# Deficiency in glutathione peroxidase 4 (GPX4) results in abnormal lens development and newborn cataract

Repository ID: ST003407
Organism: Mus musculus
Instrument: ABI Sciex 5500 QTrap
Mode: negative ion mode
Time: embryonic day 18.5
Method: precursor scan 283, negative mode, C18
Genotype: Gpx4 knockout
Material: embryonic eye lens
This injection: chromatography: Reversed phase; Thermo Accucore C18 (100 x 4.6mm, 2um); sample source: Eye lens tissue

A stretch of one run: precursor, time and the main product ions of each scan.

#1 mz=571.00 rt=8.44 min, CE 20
| m/z | rel. int. |
|---|---|
| 301.02 | 11 |
| 315.04 | 11 |
| 319.03 | 16 |
| 326.97 | 10 |
| 339.03 | 11 |
| 340.98 | 21 |
| 343.02 | 23 |
| 344.97 | 14 |
| 347.04 | 11 |
| 355.00 | 13 |
| 358.97 | 11 |
| 360.98 | 15 |
| 365.00 | 11 |
| 366.99 | 25 |
| 378.96 | 16 |
| 382.90 | 11 |
| 385.01 | 13 |
| 386.97 | 22 |
| 398.97 | 11 |
| 400.92 | 13 |
| 402.91 | 19 |
| 404.97 | 15 |
| 406.94 | 29 |
| 422.94 | 17 |
| 426.97 | 18 |
| 430.96 | 19 |
| 446.98 | 19 |
| 450.93 | 23 |
| 465.01 | 12 |
| 470.95 | 36 |
| 490.95 | 32 |
| 510.90 | 30 |
| 530.96 | 37 |
| 550.92 | 35 |
| 552.87 | 11 |
| 570.94 | 100 |

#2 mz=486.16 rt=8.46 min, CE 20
| m/z | rel. int. |
|---|---|
| 133.00 | 8 |
| 141.15 | 10 |
| 172.12 | 27 |
| 180.97 | 6 |
| 187.02 | 16 |
| 208.97 | 9 |
| 259.03 | 8 |
| 274.03 | 8 |
| 302.04 | 10 |
| 306.32 | 6 |
| 312.22 | 21 |
| 313.11 | 64 |
| 313.96 | 6 |
| 317.98 | 7 |
| 322.05 | 37 |
| 324.12 | 6 |
| 325.96 | 14 |
| 333.91 | 11 |
| 334.90 | 13 |
| 340.01 | 8 |
| 342.04 | 51 |
| 365.93 | 30 |
| 380.07 | 31 |
| 381.98 | 19 |
| 385.98 | 21 |
| 400.09 | 13 |
| 401.93 | 6 |
| 404.00 | 24 |
| 405.93 | 24 |
| 417.72 | 10 |
| 421.90 | 10 |
| 425.99 | 71 |
| 445.96 | 43 |
| 465.94 | 14 |
| 468.25 | 12 |
| 485.95 | 100 |

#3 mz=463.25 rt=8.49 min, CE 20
| m/z | rel. int. |
|---|---|
| 247.20 | 4 |
| 250.99 | 5 |
| 278.99 | 4 |
| 297.03 | 4 |
| 299.03 | 13 |
| 303.01 | 4 |
| 306.95 | 7 |
| 311.07 | 5 |
| 315.00 | 12 |
| 316.96 | 9 |
| 319.00 | 23 |
| 319.27 | 4 |
| 320.99 | 8 |
| 323.04 | 8 |
| 334.92 | 5 |
| 335.23 | 3 |
| 336.98 | 9 |
| 338.99 | 24 |
| 341.00 | 3 |
| 343.04 | 10 |
| 354.97 | 10 |
| 356.95 | 4 |
| 358.98 | 16 |
| 362.93 | 24 |
| 368.19 | 5 |
| 375.00 | 6 |
| 376.96 | 4 |
| 378.93 | 10 |
| 383.00 | 12 |
| 395.26 | 3 |
| 402.95 | 34 |
| 422.95 | 27 |
| 427.27 | 4 |
| 442.91 | 25 |
| 444.96 | 8 |
| 462.92 | 100 |

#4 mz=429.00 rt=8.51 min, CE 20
| m/z | rel. int. |
|---|---|
| 179.02 | 5 |
| 205.08 | 4 |
| 217.01 | 5 |
| 238.99 | 5 |
| 260.98 | 4 |
| 265.00 | 3 |
| 285.02 | 5 |
| 301.02 | 12 |
| 301.22 | 4 |
| 305.01 | 32 |
| 305.59 | 5 |
| 306.92 | 5 |
| 309.01 | 10 |
| 318.98 | 6 |
| 321.04 | 6 |
| 323.04 | 7 |
| 324.99 | 7 |
| 326.92 | 4 |
| 329.00 | 25 |
| 339.04 | 8 |
| 340.92 | 12 |
| 342.95 | 7 |
| 345.00 | 9 |
| 348.97 | 24 |
| 362.96 | 4 |
| 365.00 | 4 |
| 368.96 | 48 |
| 370.99 | 4 |
| 380.96 | 5 |
| 383.27 | 3 |
| 388.92 | 36 |
| 390.97 | 6 |
| 408.95 | 36 |
| 410.93 | 3 |
| 428.93 | 100 |
| 429.31 | 22 |

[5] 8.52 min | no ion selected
| m/z | rel. int. |
|---|---|
| 427.12 | 75 |
| 467.50 | 25 |
| 599.00 | 100 |
| 702.85 | 62 |

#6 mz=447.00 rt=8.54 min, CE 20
| m/z | rel. int. |
|---|---|
| 187.15 | 9 |
| 214.19 | 8 |
| 283.08 | 9 |
| 298.95 | 18 |
| 302.99 | 34 |
| 303.50 | 12 |
| 314.98 | 8 |
| 316.94 | 26 |
| 319.00 | 21 |
| 322.97 | 25 |
| 325.08 | 9 |
| 326.98 | 11 |
| 338.97 | 10 |
| 340.97 | 21 |
| 343.00 | 23 |
| 347.02 | 33 |
| 357.01 | 8 |
| 358.92 | 8 |
| 361.00 | 9 |
| 362.95 | 8 |
| 364.89 | 7 |
| 366.97 | 23 |
| 378.99 | 18 |
| 379.29 | 8 |
| 381.05 | 7 |
| 382.95 | 7 |
| 386.96 | 37 |
| 389.00 | 7 |
| 390.15 | 15 |
| 391.12 | 50 |
| 399.12 | 9 |
| 406.93 | 50 |
| 418.12 | 99 |
| 426.95 | 41 |
| 428.94 | 10 |
| 446.95 | 100 |

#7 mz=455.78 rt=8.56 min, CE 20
| m/z | rel. int. |
|---|---|
| 189.04 | 5 |
| 284.25 | 100 |
| 311.95 | 5 |
| 331.06 | 3 |
| 332.32 | 3 |
| 375.92 | 4 |
| 387.95 | 5 |
| 395.95 | 3 |
| 416.04 | 4 |
| 435.99 | 12 |
| 455.91 | 7 |

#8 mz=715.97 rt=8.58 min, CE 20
| m/z | rel. int. |
|---|---|
| 331.13 | 39 |
| 338.96 | 25 |
| 352.18 | 18 |
| 373.00 | 37 |
| 378.96 | 51 |
| 396.90 | 14 |
| 407.96 | 32 |
| 419.99 | 18 |
| 422.97 | 42 |
| 431.99 | 19 |
| 436.93 | 18 |
| 439.89 | 21 |
| 451.93 | 35 |
| 457.98 | 26 |
| 460.07 | 25 |
| 463.87 | 33 |
| 482.15 | 32 |
| 494.05 | 47 |
| 494.95 | 21 |
| 531.90 | 72 |
| 540.00 | 47 |
| 547.95 | 21 |
| 549.95 | 61 |
| 555.88 | 61 |
| 566.44 | 18 |
| 567.88 | 25 |
| 571.95 | 21 |
| 575.99 | 33 |
| 595.87 | 23 |
| 615.92 | 18 |
| 635.87 | 35 |
| 655.89 | 32 |
| 675.94 | 25 |
| 695.91 | 42 |
| 715.88 | 100 |
| 716.08 | 35 |

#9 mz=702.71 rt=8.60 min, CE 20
| m/z | rel. int. |
|---|---|
| 311.05 | 17 |
| 343.04 | 20 |
| 353.02 | 28 |
| 362.96 | 45 |
| 382.96 | 18 |
| 387.01 | 22 |
| 391.10 | 13 |
| 398.94 | 15 |
| 409.00 | 13 |
| 417.92 | 14 |
| 418.95 | 20 |
| 422.93 | 14 |
| 431.04 | 22 |
| 438.98 | 17 |
| 450.90 | 18 |
| 458.89 | 26 |
| 469.08 | 15 |
| 470.88 | 28 |
| 478.96 | 35 |
| 496.92 | 21 |
| 498.90 | 13 |
| 518.88 | 25 |
| 524.90 | 15 |
| 538.94 | 32 |
| 543.01 | 24 |
| 556.82 | 16 |
| 558.95 | 17 |
| 578.92 | 14 |
| 583.03 | 57 |
| 604.90 | 19 |
| 622.85 | 15 |
| 642.86 | 46 |
| 662.90 | 36 |
| 682.90 | 36 |
| 684.89 | 23 |
| 702.91 | 100 |

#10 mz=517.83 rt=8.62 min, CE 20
| m/z | rel. int. |
|---|---|
| 172.07 | 7 |
| 179.04 | 4 |
| 193.09 | 7 |
| 280.97 | 7 |
| 300.00 | 17 |
| 301.37 | 8 |
| 306.04 | 39 |
| 310.10 | 5 |
| 313.98 | 7 |
| 321.96 | 14 |
| 323.87 | 8 |
| 330.00 | 9 |
| 330.15 | 5 |
| 334.02 | 32 |
| 345.04 | 21 |
| 349.99 | 14 |
| 353.95 | 24 |
| 370.01 | 9 |
| 372.04 | 42 |
| 372.94 | 8 |
| 374.03 | 37 |
| 388.99 | 5 |
| 391.92 | 8 |
| 398.08 | 8 |
| 407.67 | 20 |
| 410.03 | 25 |
| 417.99 | 53 |
| 429.96 | 17 |
| 432.01 | 12 |
| 435.70 | 20 |
| 437.88 | 7 |
| 438.13 | 16 |
| 457.89 | 45 |
| 477.90 | 38 |
| 498.00 | 75 |
| 517.92 | 100 |

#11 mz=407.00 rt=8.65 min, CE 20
| m/z | rel. int. |
|---|---|
| 187.04 | 6 |
| 203.13 | 5 |
| 205.31 | 4 |
| 213.02 | 4 |
| 228.95 | 9 |
| 233.06 | 7 |
| 239.03 | 5 |
| 254.95 | 7 |
| 263.14 | 6 |
| 265.05 | 5 |
| 267.01 | 4 |
| 269.25 | 7 |
| 274.94 | 12 |
| 275.21 | 6 |
| 280.93 | 5 |
| 282.96 | 11 |
| 292.89 | 19 |
| 300.98 | 7 |
| 303.06 | 25 |
| 306.95 | 23 |
| 310.91 | 12 |
| 316.90 | 5 |
| 318.99 | 16 |
| 320.96 | 5 |
| 322.91 | 6 |
| 326.95 | 13 |
| 337.08 | 5 |
| 346.94 | 18 |
| 347.15 | 6 |
| 366.96 | 38 |
| 370.84 | 6 |
| 387.00 | 35 |
| 388.88 | 5 |
| 389.15 | 4 |
| 406.93 | 100 |
| 407.29 | 15 |

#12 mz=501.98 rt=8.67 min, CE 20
| m/z | rel. int. |
|---|---|
| 182.08 | 10 |
| 298.07 | 20 |
| 301.20 | 15 |
| 302.12 | 18 |
| 308.00 | 18 |
| 311.96 | 7 |
| 318.01 | 42 |
| 329.01 | 21 |
| 332.91 | 10 |
| 333.92 | 10 |
| 335.95 | 15 |
| 338.01 | 26 |
| 352.06 | 8 |
| 353.94 | 9 |
| 354.90 | 7 |
| 356.02 | 8 |
| 357.98 | 59 |
| 361.95 | 19 |
| 363.86 | 11 |
| 376.00 | 28 |
| 377.92 | 33 |
| 380.15 | 15 |
| 381.90 | 25 |
| 394.01 | 28 |
| 395.81 | 8 |
| 418.10 | 16 |
| 421.95 | 47 |
| 426.00 | 13 |
| 437.71 | 8 |
| 441.93 | 31 |
| 461.93 | 36 |
| 473.96 | 13 |
| 481.98 | 26 |
| 484.05 | 13 |
| 501.95 | 100 |
| 502.22 | 17 |

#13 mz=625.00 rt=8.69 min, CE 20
| m/z | rel. int. |
|---|---|
| 301.20 | 36 |
| 305.04 | 25 |
| 321.09 | 16 |
| 329.01 | 22 |
| 332.95 | 23 |
| 340.95 | 23 |
| 347.04 | 23 |
| 352.99 | 17 |
| 360.99 | 19 |
| 372.95 | 17 |
| 377.06 | 22 |
| 380.96 | 54 |
| 383.00 | 18 |
| 393.04 | 20 |
| 395.08 | 18 |
| 400.94 | 64 |
| 410.98 | 30 |
| 412.96 | 18 |
| 418.91 | 26 |
| 420.97 | 30 |
| 432.92 | 28 |
| 436.99 | 16 |
| 438.90 | 51 |
| 440.95 | 48 |
| 459.06 | 18 |
| 460.93 | 37 |
| 480.94 | 34 |
| 484.90 | 21 |
| 500.89 | 18 |
| 504.98 | 24 |
| 524.89 | 30 |
| 561.16 | 34 |
| 564.94 | 46 |
| 584.89 | 35 |
| 604.84 | 57 |
| 624.90 | 100 |

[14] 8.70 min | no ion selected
| m/z | rel. int. |
|---|---|
| 622.71 | 100 |

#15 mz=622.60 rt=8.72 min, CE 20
| m/z | rel. int. |
|---|---|
| 300.96 | 32 |
| 332.95 | 17 |
| 352.95 | 27 |
| 356.95 | 19 |
| 363.00 | 15 |
| 374.90 | 35 |
| 378.91 | 18 |
| 390.99 | 19 |
| 393.00 | 16 |
| 394.96 | 22 |
| 396.93 | 15 |
| 398.94 | 27 |
| 408.93 | 17 |
| 414.94 | 36 |
| 418.97 | 37 |
| 420.92 | 16 |
| 434.95 | 15 |
| 438.96 | 44 |
| 454.96 | 16 |
| 456.85 | 23 |
| 458.95 | 15 |
| 462.88 | 16 |
| 482.96 | 15 |
| 498.91 | 20 |
| 502.87 | 25 |
| 514.87 | 18 |
| 518.98 | 16 |
| 522.96 | 43 |
| 536.90 | 14 |
| 542.89 | 28 |
| 562.93 | 34 |
| 582.87 | 38 |
| 584.97 | 16 |
| 602.89 | 61 |
| 622.34 | 28 |
| 622.89 | 100 |

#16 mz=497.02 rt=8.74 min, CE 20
| m/z | rel. int. |
|---|---|
| 303.00 | 14 |
| 304.94 | 25 |
| 307.02 | 19 |
| 309.03 | 11 |
| 311.05 | 9 |
| 312.99 | 33 |
| 322.99 | 9 |
| 324.94 | 9 |
| 327.04 | 9 |
| 329.04 | 11 |
| 330.96 | 10 |
| 332.97 | 30 |
| 334.95 | 16 |
| 337.01 | 8 |
| 348.97 | 9 |
| 350.94 | 10 |
| 353.00 | 49 |
| 356.93 | 10 |
| 366.92 | 7 |
| 368.99 | 9 |
| 370.94 | 9 |
| 372.97 | 33 |
| 376.94 | 15 |
| 388.98 | 10 |
| 390.95 | 10 |
| 392.97 | 21 |
| 396.96 | 20 |
| 408.94 | 8 |
| 416.96 | 31 |
| 431.05 | 12 |
| 432.93 | 10 |
| 436.93 | 31 |
| 456.93 | 30 |
| 476.89 | 33 |
| 496.93 | 100 |
| 497.40 | 7 |

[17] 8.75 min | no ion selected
| m/z | rel. int. |
|---|---|
| 407.57 | 71 |
| 426.71 | 21 |
| 445.25 | 57 |
| 454.50 | 79 |
| 461.36 | 100 |

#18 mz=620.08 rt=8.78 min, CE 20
| m/z | rel. int. |
|---|---|
| 172.20 | 16 |
| 303.10 | 16 |
| 304.91 | 28 |
| 307.04 | 23 |
| 310.09 | 21 |
| 312.08 | 74 |
| 316.97 | 18 |
| 320.99 | 32 |
| 322.99 | 19 |
| 327.05 | 32 |
| 329.04 | 39 |
| 331.99 | 40 |
| 335.01 | 60 |
| 337.97 | 21 |
| 341.97 | 25 |
| 342.94 | 23 |
| 371.92 | 32 |
| 376.00 | 19 |
| 393.98 | 25 |
| 398.00 | 35 |
| 411.96 | 28 |
| 416.00 | 53 |
| 416.85 | 26 |
| 422.04 | 18 |
| 426.93 | 25 |
| 451.82 | 47 |
| 455.86 | 26 |
| 468.90 | 28 |
| 473.92 | 23 |
| 480.04 | 19 |
| 493.97 | 19 |
| 519.99 | 26 |
| 539.95 | 100 |
| 599.93 | 93 |
| 619.91 | 37 |
| 620.34 | 49 |

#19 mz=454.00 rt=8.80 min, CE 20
| m/z | rel. int. |
|---|---|
| 172.19 | 5 |
| 175.03 | 7 |
| 195.21 | 7 |
| 196.98 | 4 |
| 217.08 | 4 |
| 306.05 | 9 |
| 307.99 | 8 |
| 309.95 | 9 |
| 310.15 | 9 |
| 311.05 | 6 |
| 314.07 | 5 |
| 318.00 | 5 |
| 321.93 | 6 |
| 326.07 | 11 |
| 329.97 | 13 |
| 333.99 | 12 |
| 335.94 | 4 |
| 342.02 | 4 |
| 346.01 | 8 |
| 349.96 | 9 |
| 353.99 | 19 |
| 366.00 | 13 |
| 367.97 | 8 |
| 369.98 | 11 |
| 372.00 | 4 |
| 373.96 | 18 |
| 386.02 | 6 |
| 388.21 | 6 |
| 393.94 | 34 |
| 408.25 | 19 |
| 410.01 | 5 |
| 413.94 | 33 |
| 433.93 | 32 |
| 435.86 | 9 |
| 453.94 | 100 |
| 454.28 | 11 |

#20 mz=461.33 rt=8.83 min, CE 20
| m/z | rel. int. |
|---|---|
| 200.19 | 2 |
| 214.13 | 8 |
| 217.10 | 3 |
| 245.05 | 2 |
| 254.99 | 2 |
| 279.15 | 5 |
| 297.08 | 3 |
| 299.00 | 4 |
| 303.03 | 3 |
| 306.05 | 3 |
| 307.05 | 5 |
| 314.98 | 5 |
| 317.01 | 18 |
| 319.89 | 3 |
| 320.93 | 3 |
| 335.05 | 3 |
| 336.98 | 11 |
| 339.05 | 6 |
| 341.04 | 5 |
| 352.97 | 3 |
| 354.98 | 7 |
| 356.96 | 4 |
| 360.96 | 11 |
| 373.00 | 2 |
| 373.66 | 3 |
| 375.01 | 3 |
| 375.90 | 3 |
| 376.92 | 4 |
| 381.01 | 11 |
| 390.90 | 3 |
| 396.97 | 3 |
| 400.94 | 11 |
| 413.04 | 2 |
| 420.98 | 8 |
| 440.97 | 19 |
| 461.29 | 100 |

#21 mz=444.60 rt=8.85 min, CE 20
| m/z | rel. int. |
|---|---|
| 359.16 | 26 |
| 360.15 | 100 |
| 360.56 | 7 |
| 361.15 | 14 |
| 427.14 | 4 |
| 428.15 | 79 |
| 429.12 | 8 |

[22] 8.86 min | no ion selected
| m/z | rel. int. |
|---|---|
| 450.80 | 100 |
| 490.17 | 90 |

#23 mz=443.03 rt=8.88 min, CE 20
| m/z | rel. int. |
|---|---|
| 359.13 | 100 |
| 359.68 | 6 |
| 427.16 | 76 |

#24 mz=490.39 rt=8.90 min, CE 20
| m/z | rel. int. |
|---|---|
| 359.14 | 25 |
| 360.12 | 100 |
| 360.67 | 7 |
| 427.14 | 3 |
| 428.16 | 77 |
| 444.21 | 4 |

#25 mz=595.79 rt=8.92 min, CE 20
| m/z | rel. int. |
|---|---|
| 279.06 | 17 |
| 298.92 | 24 |
| 319.01 | 40 |
| 323.95 | 9 |
| 328.03 | 8 |
| 330.10 | 11 |
| 343.99 | 12 |
| 347.98 | 15 |
| 352.01 | 8 |
| 362.04 | 16 |
| 363.06 | 24 |
| 365.02 | 11 |
| 379.99 | 16 |
| 390.05 | 10 |
| 391.97 | 24 |
| 403.00 | 10 |
| 407.98 | 15 |
| 409.93 | 14 |
| 411.96 | 23 |
| 415.90 | 10 |
| 431.92 | 14 |
| 448.94 | 8 |
| 449.99 | 10 |
| 451.96 | 24 |
| 455.98 | 16 |
| 471.89 | 12 |
| 476.00 | 15 |
| 495.81 | 28 |
| 515.86 | 10 |
| 535.90 | 8 |
| 536.17 | 10 |
| 536.86 | 10 |
| 555.90 | 18 |
| 575.95 | 22 |
| 577.92 | 9 |
| 595.93 | 100 |

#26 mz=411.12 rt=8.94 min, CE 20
| m/z | rel. int. |
|---|---|
| 119.00 | 2 |
| 179.01 | 3 |
| 191.00 | 3 |
| 219.09 | 6 |
| 237.00 | 3 |
| 240.96 | 3 |
| 247.00 | 3 |
| 255.00 | 4 |
| 265.08 | 7 |
| 267.00 | 3 |
| 283.02 | 3 |
| 285.25 | 3 |
| 287.02 | 7 |
| 296.99 | 3 |
| 299.08 | 3 |
| 302.98 | 13 |
| 305.14 | 6 |
| 307.00 | 12 |
| 310.99 | 9 |
| 320.98 | 6 |
| 321.29 | 3 |
| 322.96 | 7 |
| 326.05 | 4 |
| 327.02 | 8 |
| 330.94 | 26 |
| 343.04 | 8 |
| 346.93 | 5 |
| 351.00 | 37 |
| 352.82 | 3 |
| 363.03 | 6 |
| 365.15 | 3 |
| 367.10 | 3 |
| 370.95 | 20 |
| 390.92 | 38 |
| 392.96 | 3 |
| 410.93 | 100 |

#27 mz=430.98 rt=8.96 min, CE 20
| m/z | rel. int. |
|---|---|
| 130.95 | 8 |
| 163.00 | 5 |
| 187.22 | 9 |
| 242.96 | 6 |
| 246.99 | 7 |
| 260.96 | 5 |
| 262.96 | 4 |
| 267.02 | 6 |
| 275.05 | 9 |
| 285.03 | 6 |
| 286.96 | 4 |
| 297.12 | 5 |
| 299.06 | 6 |
| 301.10 | 5 |
| 302.95 | 4 |
| 304.93 | 10 |
| 307.00 | 35 |
| 311.02 | 5 |
| 312.96 | 4 |
| 315.09 | 4 |
| 323.00 | 12 |
| 326.99 | 10 |
| 331.00 | 15 |
| 331.55 | 4 |
| 340.99 | 5 |
| 342.97 | 8 |
| 347.05 | 13 |
| 350.99 | 31 |
| 363.00 | 8 |
| 364.98 | 13 |
| 366.97 | 5 |
| 370.98 | 35 |
| 390.95 | 40 |
| 410.95 | 36 |
| 412.81 | 8 |
| 430.93 | 100 |

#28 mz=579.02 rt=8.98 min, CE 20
| m/z | rel. int. |
|---|---|
| 300.95 | 18 |
| 306.95 | 19 |
| 321.03 | 24 |
| 323.15 | 18 |
| 326.96 | 42 |
| 329.02 | 24 |
| 332.90 | 18 |
| 335.04 | 27 |
| 341.09 | 19 |
| 344.95 | 22 |
| 346.99 | 20 |
| 350.94 | 21 |
| 354.93 | 43 |
| 356.92 | 22 |
| 365.04 | 31 |
| 369.05 | 26 |
| 374.98 | 66 |
| 390.93 | 77 |
| 394.92 | 75 |
| 402.97 | 47 |
| 413.02 | 20 |
| 414.94 | 34 |
| 419.04 | 22 |
| 434.94 | 79 |
| 438.97 | 34 |
| 458.87 | 22 |
| 473.01 | 34 |
| 474.95 | 19 |
| 478.94 | 52 |
| 498.91 | 25 |
| 518.87 | 46 |
| 530.99 | 28 |
| 538.86 | 24 |
| 539.01 | 26 |
| 558.97 | 40 |
| 578.94 | 100 |

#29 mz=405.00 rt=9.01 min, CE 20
| m/z | rel. int. |
|---|---|
| 119.17 | 2 |
| 130.95 | 4 |
| 145.02 | 3 |
| 157.07 | 2 |
| 172.12 | 10 |
| 179.00 | 3 |
| 186.10 | 12 |
| 201.00 | 3 |
| 241.08 | 10 |
| 254.96 | 6 |
| 261.04 | 15 |
| 281.02 | 19 |
| 297.45 | 13 |
| 299.02 | 5 |
| 301.05 | 29 |
| 305.01 | 7 |
| 306.92 | 4 |
| 315.42 | 3 |
| 317.04 | 27 |
| 318.96 | 7 |
| 321.00 | 5 |
| 321.14 | 6 |
| 323.00 | 3 |
| 325.04 | 24 |
| 336.92 | 9 |
| 340.99 | 5 |
| 344.97 | 41 |
| 359.09 | 12 |
| 360.99 | 4 |
| 364.95 | 36 |
| 365.67 | 4 |
| 376.94 | 3 |
| 384.95 | 40 |
| 385.50 | 5 |
| 387.24 | 9 |
| 404.93 | 100 |

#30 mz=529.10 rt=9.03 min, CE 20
| m/z | rel. int. |
|---|---|
| 155.00 | 11 |
| 313.02 | 13 |
| 317.00 | 22 |
| 318.95 | 29 |
| 324.95 | 10 |
| 334.97 | 19 |
| 340.99 | 20 |
| 343.01 | 13 |
| 344.96 | 51 |
| 348.96 | 14 |
| 355.01 | 11 |
| 356.95 | 13 |
| 360.98 | 11 |
| 362.92 | 36 |
| 364.99 | 56 |
| 368.99 | 18 |
| 380.92 | 12 |
| 382.91 | 10 |
| 384.98 | 30 |
| 402.94 | 14 |
| 404.93 | 24 |
| 406.90 | 11 |
| 408.94 | 9 |
| 426.95 | 11 |
| 428.94 | 55 |
| 439.99 | 14 |
| 442.99 | 14 |
| 444.86 | 18 |
| 448.95 | 56 |
| 464.91 | 14 |
| 468.95 | 27 |
| 483.18 | 11 |
| 488.92 | 41 |
| 490.90 | 9 |
| 508.87 | 47 |
| 528.91 | 100 |
